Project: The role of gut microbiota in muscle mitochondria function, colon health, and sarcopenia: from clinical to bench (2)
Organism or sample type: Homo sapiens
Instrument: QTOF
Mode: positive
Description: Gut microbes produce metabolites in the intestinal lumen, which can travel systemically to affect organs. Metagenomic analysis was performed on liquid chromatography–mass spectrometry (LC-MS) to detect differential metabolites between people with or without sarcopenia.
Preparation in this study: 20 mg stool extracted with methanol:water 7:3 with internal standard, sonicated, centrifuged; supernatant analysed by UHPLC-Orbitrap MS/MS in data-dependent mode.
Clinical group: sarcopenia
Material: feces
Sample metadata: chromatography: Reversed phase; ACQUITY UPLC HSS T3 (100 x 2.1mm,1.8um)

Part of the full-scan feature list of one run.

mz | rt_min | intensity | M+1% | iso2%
107.967 | 11.15 | 3.3e2 | - | -
181.122 | 11.16 | 3.9e2 | - | -
672.523 | 11.17 | 6.8e2 | - | -
283.175 | 11.18 | 3.3e2 | - | -
457.349 | 11.19 | 1.2e3 | - | -
497.423 | 11.19 | 7.2e2 | - | -
239.148 | 11.21 | 4.0e2 | - | -
453.397 | 11.22 | 6.1e2 | - | -
551.264 | 11.23 | 6.8e2 | - | -
458.352 | 11.23 | 3.8e2 | - | -
541.450 | 11.24 | 6.6e2 | - | -
545.401 | 11.24 | 4.9e2 | - | -
589.429 | 11.24 | 3.5e2 | - | -
409.371 | 11.24 | 3.1e2 | - | -
599.408 | 11.26 | 5.5e2 | - | -
328.320 | 11.27 | 5.1e2 | - | -
460.349 | 11.28 | 2.7e2 | - | -
501.375 | 11.29 | 8.3e2 | - | -
364.342 | 11.29 | 4.8e2 | - | -
107.967 | 11.29 | 3.2e2 | - | -
391.341 | 11.29 | 3.4e2 | - | -
399.308 | 11.29 | 2.6e2 | - | -
195.122 | 11.31 | 3.5e2 | - | -
458.350 | 11.31 | 3.3e2 | - | -
151.096 | 11.31 | 3.2e2 | - | -
413.324 | 11.32 | 9.5e2 | - | -
448.350 | 11.33 | 8.9e2 | - | -
533.383 | 11.33 | 6.7e2 | - | -
475.341 | 11.34 | 2.8e2 | - | -
330.300 | 11.35 | 9.8e2 | - | -
429.335 | 11.35 | 8.6e2 | - | -
281.247 | 11.35 | 7.1e2 | - | -
565.280 | 11.38 | 6.5e2 | - | -
227.126 | 11.40 | 1.4e3 | - | -
226.180 | 11.40 | 4.1e2 | - | -
185.115 | 11.42 | 8.5e2 | - | -
279.232 | 11.44 | 5.4e2 | - | -
475.340 | 11.45 | 3.8e2 | - | -
615.461 | 11.45 | 3.4e2 | - | -
592.267 | 11.47 | 1.1e3 | - | -
